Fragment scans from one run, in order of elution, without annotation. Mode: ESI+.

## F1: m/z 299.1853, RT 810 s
High (>30%): 299.1853
Mid (10-30%): 135.0712
Low (<10%): 119.9612,143.0163,162.9094,173.0338,211.0882,225.0921,279.2135,281.0510

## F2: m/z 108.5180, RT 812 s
High (>30%): 79.0007,99.5127

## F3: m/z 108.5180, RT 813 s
High (>30%): 106.0153

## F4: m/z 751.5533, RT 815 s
High (>30%): 184.0736
Mid (10-30%): 361.2758,609.5253
Low (<10%): 86.0966,125.0018,390.2758,568.5037,610.5281,748.5146,751.5583

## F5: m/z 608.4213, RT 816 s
High (>30%): 608.4228
Low (<10%): 101.0596,221.0802,255.1210,268.0443,373.1252,423.8872,437.1965,475.4094,606.5331

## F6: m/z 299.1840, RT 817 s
High (>30%): 299.1834
Mid (10-30%): 253.1833
Low (<10%): 85.0636,128.0526,133.0744,185.9438,212.0847,242.2134,255.1788,282.2726

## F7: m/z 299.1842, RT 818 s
High (>30%): 299.1851
Mid (10-30%): 113.0668
Low (<10%): 90.9762,97.0306,141.1059,189.1425,195.0827,216.0998,229.0080,258.1319

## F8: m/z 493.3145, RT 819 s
High (>30%): 493.3147
Mid (10-30%): 410.2661,419.1399,489.8000
Low (<10%): 85.1019,127.1449,165.0920,181.0801,213.7971,419.1792

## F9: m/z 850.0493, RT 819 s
High (>30%): 184.0742,808.0047,850.0443
Mid (10-30%): 146.9813,245.9389,305.9789,809.0076,828.4247
Low (<10%): 655.9893,848.4781

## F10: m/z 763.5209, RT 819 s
High (>30%): 101.0714,184.0741
Mid (10-30%): 760.5809
Low (<10%): 86.0939,124.9998,164.0096,185.0781,625.5105,759.5681,761.5765

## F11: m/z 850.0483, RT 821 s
High (>30%): 808.0040
Mid (10-30%): 146.9860,184.0722,305.9766,809.0038,828.4251,850.0483
Low (<10%): 245.9243,563.9656,725.5541

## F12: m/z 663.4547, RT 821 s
High (>30%): 327.0779,439.2004,495.2656,607.4014,661.3569,663.4632
Mid (10-30%): 251.0503,551.3265,552.3237,608.3937

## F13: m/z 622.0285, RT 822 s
High (>30%): 622.0269
Mid (10-30%): 264.2711
Low (<10%): 212.9275,227.9244,236.2365,274.9318,393.9753,413.9693,540.0020,604.5922

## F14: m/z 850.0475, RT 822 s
High (>30%): 808.0012
Mid (10-30%): 184.0742,305.9858,809.0111,850.0528
Low (<10%): 111.1160,146.9799,306.9882,563.9708,828.4237

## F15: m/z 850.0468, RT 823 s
High (>30%): 184.0738,807.9993
Mid (10-30%): 675.9780,808.9987,850.0479
Low (<10%): 175.9875,185.0780,305.9806,595.4719,828.4127

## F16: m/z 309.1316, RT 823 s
High (>30%): 309.1284
Mid (10-30%): 116.9857,167.0911,196.0710,197.9932,229.9466
Low (<10%): 80.9473,140.8994,163.0967,247.0910

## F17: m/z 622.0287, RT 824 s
High (>30%): 622.0297
Low (<10%): 204.9727,206.9729,232.9152,267.9377,287.9552,331.9536,333.9496,540.0047,605.6071

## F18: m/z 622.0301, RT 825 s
High (>30%): 622.0286
Mid (10-30%): 212.9135,558.0156
Low (<10%): 227.9219,246.9235,289.9477,351.9555,477.9885,540.0020,619.5691

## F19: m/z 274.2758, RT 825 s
High (>30%): 274.2783
Low (<10%): 80.9472,88.0702,122.1054,149.1104,173.9974,178.1036,192.9883,254.2509,256.2641

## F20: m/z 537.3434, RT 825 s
High (>30%): 537.3425
Mid (10-30%): 282.2784
Low (<10%): 276.0653,400.0484,415.8147,453.7821,489.8116,503.1399,516.0247,535.3301

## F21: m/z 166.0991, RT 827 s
High (>30%): 124.0871,166.1007
Mid (10-30%): 125.0710
Low (<10%): 80.9482,109.0390,125.0925,134.9354,148.0880,149.0628,150.1008

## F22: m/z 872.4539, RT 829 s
High (>30%): 184.0730,855.4474
Mid (10-30%): 105.0549,286.0123,305.9749,362.2523,837.4861,854.4389,869.6152,869.7622

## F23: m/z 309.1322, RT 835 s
High (>30%): 309.1333
Mid (10-30%): 139.0739,173.9988,262.9466,266.1512,268.3051
Low (<10%): 205.0890,226.1088,249.0110,292.0898

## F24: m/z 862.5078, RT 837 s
High (>30%): 146.9830,184.0707,264.2441,621.4720,622.5057,746.4711,804.5492,860.5212,862.5107
Mid (10-30%): 846.4440

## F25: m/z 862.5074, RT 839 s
High (>30%): 146.9839,621.4919,622.4958,804.5533,862.5184
Mid (10-30%): 86.0956,184.0728,597.4833,640.5107,859.6684

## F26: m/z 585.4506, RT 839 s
High (>30%): 585.4484
Mid (10-30%): 189.0131,299.1399,582.3663
Low (<10%): 80.9487,184.0714,230.8974,295.1634,323.2621,338.1429

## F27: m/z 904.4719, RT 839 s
High (>30%): 305.9850,904.4781
Mid (10-30%): 104.1083,146.9809,184.8898,308.9963,349.2149,804.4670
Low (<10%): 307.9075,651.5342

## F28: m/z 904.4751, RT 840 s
High (>30%): 146.9821,184.0757,305.9831,904.4862
Mid (10-30%): 104.1050,217.0450,227.1287,236.9022,287.0935,304.9943

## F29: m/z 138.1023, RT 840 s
High (>30%): 79.0217,138.1029
Mid (10-30%): 95.0619,110.0730,117.9761,119.0688
Low (<10%): 80.9452,107.0598

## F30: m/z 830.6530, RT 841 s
High (>30%): 184.0736,830.6451
Mid (10-30%): 146.9828,828.5551
Low (<10%): 81.0696,86.0959,185.0781,633.5298,768.4830,828.4904

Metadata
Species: Homo sapiens
Mass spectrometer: maXis 4G
Preparation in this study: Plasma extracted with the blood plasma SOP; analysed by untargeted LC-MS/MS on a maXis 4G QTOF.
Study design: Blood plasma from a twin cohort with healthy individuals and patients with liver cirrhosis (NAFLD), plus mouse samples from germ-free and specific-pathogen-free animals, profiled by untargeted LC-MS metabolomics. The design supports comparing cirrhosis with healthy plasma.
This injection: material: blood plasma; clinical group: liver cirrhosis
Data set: Nobel twin study blood plasma
